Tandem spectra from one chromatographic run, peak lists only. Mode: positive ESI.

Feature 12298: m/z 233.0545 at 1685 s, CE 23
56.9934|9, 88.9782|13, 147.0103|11, 230.2575|9, 233.0544|100

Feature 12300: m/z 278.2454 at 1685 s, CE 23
51.9875|100, 74.9568|86, 113.0218|71, 208.1433|76, 256.1978|77

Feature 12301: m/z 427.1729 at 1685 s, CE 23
69.0755|12, 94.9149|12, 110.9437|13, 344.7170|11, 356.7827|11, 423.9115|14, 427.1711|100

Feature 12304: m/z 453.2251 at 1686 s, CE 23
86.1092|24, 88.9781|31, 105.0675|23, 113.0996|24, 125.0669|21, 199.9064|28, 202.0894|50, 453.2247|100

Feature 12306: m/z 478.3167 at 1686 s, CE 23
74.0462|90, 228.9677|98, 331.7420|100, 340.8161|98, 460.5248|88

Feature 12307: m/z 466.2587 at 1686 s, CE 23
59.0102|53, 62.0922|53, 159.1947|54, 202.0894|100, 211.9245|54, 250.0073|56, 250.2687|57, 274.1994|52, 295.2285|62, 296.0927|57, 297.9495|53, 309.3346|47, 374.3893|47, 428.1240|51

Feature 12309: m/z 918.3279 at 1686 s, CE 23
331.2605|84, 340.8575|85, 619.8151|81, 632.3316|92, 643.2610|77, 655.5493|83, 674.2201|94, 781.1389|100, 895.8968|96

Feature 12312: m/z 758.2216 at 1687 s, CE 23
149.0450|12, 221.0845|13, 225.0434|7, 239.0950|22, 281.0509|34, 295.1036|7, 299.0616|100, 299.0819|8, 341.0186|9, 355.0699|41, 359.0287|39, 415.0360|45, 429.0882|63, 503.1072|57

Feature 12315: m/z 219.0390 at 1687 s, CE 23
51.4868|13, 52.8638|10, 55.7667|11, 72.3590|10, 94.2605|12, 99.6352|12, 103.7973|11, 123.7128|11, 132.7034|10, 219.0382|100

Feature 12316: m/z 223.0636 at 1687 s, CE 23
80.9037|24, 139.9659|26, 152.1401|23, 223.0638|100

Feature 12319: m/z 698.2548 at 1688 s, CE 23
88.9781|100, 94.9133|62, 131.0398|53, 239.0948|63, 369.1218|54, 419.7447|56, 543.2129|52

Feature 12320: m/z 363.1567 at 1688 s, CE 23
63.9472|13, 140.0134|16, 162.1402|15, 233.0545|17, 363.1559|100

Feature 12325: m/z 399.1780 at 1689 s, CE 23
108.1478|2, 151.1842|2, 238.8759|2, 399.1775|100

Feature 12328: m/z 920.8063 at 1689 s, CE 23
156.1169|93, 283.8294|94, 401.6614|89, 425.8190|94, 436.1906|96, 506.7489|100, 747.9007|95

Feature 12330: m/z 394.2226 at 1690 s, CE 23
50.7608|88, 65.9837|89, 70.8578|100, 75.7265|80, 82.2161|77, 87.5726|73, 93.6724|76, 126.8106|72, 164.1521|97, 170.3809|86, 203.3446|86, 219.6309|82

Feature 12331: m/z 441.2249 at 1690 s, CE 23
57.0132|3, 105.8791|3, 265.3340|3, 293.9061|3, 307.9084|3, 309.9077|3, 424.3203|3, 441.2243|100

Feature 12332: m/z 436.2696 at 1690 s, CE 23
80.0494|46, 97.0130|48, 172.9548|59, 202.0895|100, 243.0359|50

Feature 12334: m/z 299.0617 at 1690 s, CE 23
79.9064|51, 141.1270|50, 152.1814|59, 167.9720|44, 202.0896|100, 225.1279|83, 299.0630|63

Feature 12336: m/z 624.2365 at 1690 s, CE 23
65.9243|96, 66.1532|100, 67.3686|98, 68.2457|92, 74.5772|90, 175.5713|97

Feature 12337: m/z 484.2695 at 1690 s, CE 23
63.8980|43, 66.0812|46, 66.9754|39, 74.0518|44, 88.9786|58, 126.0364|45, 137.1398|42, 248.7375|42, 441.0330|46, 484.2755|100

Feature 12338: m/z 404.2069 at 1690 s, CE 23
54.0383|83, 60.0636|92, 141.1270|90, 161.0729|88, 200.1215|94, 211.1510|100, 230.2905|85, 240.9371|85, 352.8394|95

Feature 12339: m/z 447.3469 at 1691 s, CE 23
52.0274|29, 54.9192|31, 183.1890|39, 186.0536|36, 239.8489|33, 282.1490|33, 413.7775|33, 429.1456|100

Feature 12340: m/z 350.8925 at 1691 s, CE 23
88.9781|53, 113.0215|43, 171.0317|52, 198.9015|46, 202.0895|100, 223.9263|48

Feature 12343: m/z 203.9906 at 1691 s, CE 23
142.8399|17, 198.1271|16, 203.9906|100

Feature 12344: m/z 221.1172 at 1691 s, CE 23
67.9365|8, 78.9730|7, 90.9766|17, 203.9116|6, 221.1171|100

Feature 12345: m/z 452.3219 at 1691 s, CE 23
58.0133|100, 102.0198|85, 123.1447|94, 268.9988|90, 272.8626|89

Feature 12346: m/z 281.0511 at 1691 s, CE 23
53.9408|58, 62.2933|54, 71.3003|52, 105.2983|66, 124.6057|53, 161.8072|56, 181.4348|59, 281.0529|100

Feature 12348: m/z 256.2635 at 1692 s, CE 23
256.2632|100

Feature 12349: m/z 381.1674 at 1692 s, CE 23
68.8816|5, 88.9783|5, 147.9539|6, 176.9776|5, 216.0323|5, 273.7274|5, 279.9839|5, 381.1671|100

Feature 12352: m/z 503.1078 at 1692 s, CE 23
86.9858|44, 103.1417|37, 132.1179|39, 202.0895|77, 281.0522|54, 288.9743|35, 299.0612|100, 329.7863|38, 356.1241|35, 390.3699|40, 415.0371|100, 467.3859|35, 500.5847|41

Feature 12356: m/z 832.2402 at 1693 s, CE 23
193.8577|9, 221.0849|11, 239.0946|18, 281.0510|19, 299.0624|23, 341.0186|7, 355.0697|100, 368.1557|9, 415.0364|13, 429.0883|14, 533.2489|7, 547.9047|8, 680.3956|7, 781.9482|8

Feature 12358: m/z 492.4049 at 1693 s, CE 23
84.0886|56, 202.0895|100, 240.1068|62, 350.9353|54, 352.1038|56, 482.3642|69

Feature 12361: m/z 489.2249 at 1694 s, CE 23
123.8500|6, 228.9643|9, 489.2248|100

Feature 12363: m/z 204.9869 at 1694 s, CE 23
64.0640|8, 88.9781|17, 103.0748|10, 204.9870|100

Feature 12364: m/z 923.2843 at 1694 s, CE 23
202.0781|100, 217.8354|18, 223.1415|16, 291.1749|18, 358.8190|18, 395.9857|17, 440.0731|17, 857.6954|19, 923.2817|90

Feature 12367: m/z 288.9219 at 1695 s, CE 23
90.9770|20, 135.1356|15, 202.0777|100, 204.1976|16, 217.0207|16, 228.9634|17

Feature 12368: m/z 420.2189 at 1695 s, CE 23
56.0735|27, 89.0958|26, 163.9961|29, 202.0780|100, 230.1019|36

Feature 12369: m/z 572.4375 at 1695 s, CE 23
131.0681|26, 202.0779|100, 228.9691|30, 258.9467|26, 269.7419|27, 339.7988|25, 349.9791|25, 360.1736|27, 362.8633|24, 420.2002|24, 468.3695|24

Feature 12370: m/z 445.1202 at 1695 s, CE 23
139.1578|14, 181.2293|15, 202.0779|100, 344.1292|16, 429.7343|17

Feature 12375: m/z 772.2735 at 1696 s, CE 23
112.0135|14, 202.0776|100, 413.9792|16, 441.7139|14

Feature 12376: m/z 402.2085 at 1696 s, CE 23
85.0472|24, 107.8763|22, 107.9140|25, 143.9142|20, 170.0334|19, 202.0779|100, 307.7955|22

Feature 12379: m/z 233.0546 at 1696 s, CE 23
52.9256|9, 52.9951|9, 88.9783|13, 166.0417|10, 202.0775|64, 222.2243|9, 228.2493|10, 233.0545|100

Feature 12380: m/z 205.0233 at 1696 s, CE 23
88.9782|18, 111.8464|9, 202.0774|55, 205.0232|100

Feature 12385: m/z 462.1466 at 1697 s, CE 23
156.8785|48, 202.0896|100, 226.2408|52, 228.9669|97, 233.7352|53, 352.9502|50, 360.0287|53, 425.7671|45, 443.1100|46

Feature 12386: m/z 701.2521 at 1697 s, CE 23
156.9744|96, 168.0956|100, 277.7182|96, 291.1512|100, 316.7991|95, 549.1284|87, 640.3716|96

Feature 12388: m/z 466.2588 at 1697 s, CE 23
51.5708|79, 51.6520|90, 52.8099|84, 53.7331|95, 53.8443|74, 54.6577|80, 64.8529|89, 83.5015|92, 88.1689|85, 91.4792|80, 110.1324|83, 145.7101|98, 226.9245|84, 281.6771|100

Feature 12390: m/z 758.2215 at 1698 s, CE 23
149.0449|7, 167.0561|8, 221.0845|10, 225.0425|9, 239.0955|18, 281.0509|46, 299.0617|100, 299.0819|8, 341.0191|12, 355.0697|52, 359.0284|43, 415.0357|47, 429.0886|83, 503.1063|66

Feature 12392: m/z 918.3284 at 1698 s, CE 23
151.8175|82, 307.0090|85, 386.8844|91, 448.9644|100, 624.2592|86, 668.0394|82

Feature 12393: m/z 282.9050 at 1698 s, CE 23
156.0574|22, 202.0895|50, 228.9623|100, 258.1479|25

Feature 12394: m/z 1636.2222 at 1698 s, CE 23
165.6003|84, 185.8989|85, 225.6536|91, 345.9408|100, 388.9833|88, 400.8886|90, 421.8518|92, 572.2693|98, 852.6570|86, 1039.4037|95, 1209.1898|92, 1443.9865|90

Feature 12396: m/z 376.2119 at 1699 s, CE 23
55.9608|61, 65.9553|62, 88.9781|80, 124.8917|68, 140.1234|70, 228.9706|100, 231.9861|66, 326.9429|72

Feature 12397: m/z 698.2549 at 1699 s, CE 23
129.1289|50, 139.1756|48, 194.0459|46, 202.0896|100, 221.0844|63, 511.8620|61

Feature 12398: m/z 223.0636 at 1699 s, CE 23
75.9034|21, 100.0684|27, 103.0106|23, 154.0232|26, 223.0633|100

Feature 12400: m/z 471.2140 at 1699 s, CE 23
73.8910|22, 94.9718|28, 122.9626|26, 170.8817|29, 325.2062|25, 471.2141|100

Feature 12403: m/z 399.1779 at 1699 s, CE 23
87.1041|2, 88.9530|2, 90.8938|2, 131.0928|2, 399.1776|100

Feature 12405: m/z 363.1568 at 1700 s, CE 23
80.0478|27, 81.0429|27, 85.0830|26, 88.9786|37, 100.9752|23, 104.8709|28, 117.0274|30, 121.0098|32, 139.1333|29, 186.2151|36, 363.1567|100

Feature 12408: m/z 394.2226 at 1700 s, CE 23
83.9324|83, 95.0370|100, 131.0620|94, 228.9643|85, 253.2850|80, 255.1563|82, 355.9865|80

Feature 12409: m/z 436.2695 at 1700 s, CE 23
57.9992|41, 73.9413|48, 83.0694|42, 88.9782|48, 202.0895|100, 228.9643|57, 299.3408|46, 350.1956|46

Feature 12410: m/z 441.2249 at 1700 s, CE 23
161.1164|4, 161.1267|4, 163.9825|4, 194.9199|4, 220.7825|4, 336.7174|4, 441.2247|100

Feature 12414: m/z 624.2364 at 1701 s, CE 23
180.1315|81, 311.3468|78, 472.8799|97, 513.9427|87, 533.5932|100

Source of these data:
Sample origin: Homo sapiens
Instrument: Thermo Orbitrap Exploris 240
Time: 24 hours post infection
Treatment: mock infection
Strain: HFF-hTERT fibroblasts
Material: cultured fibroblast cells
Run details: chromatography: Reversed phase; Phenomenex Kinetex C18 (100 x 2.1mm,2.6um); infection status: Uninfected
Study: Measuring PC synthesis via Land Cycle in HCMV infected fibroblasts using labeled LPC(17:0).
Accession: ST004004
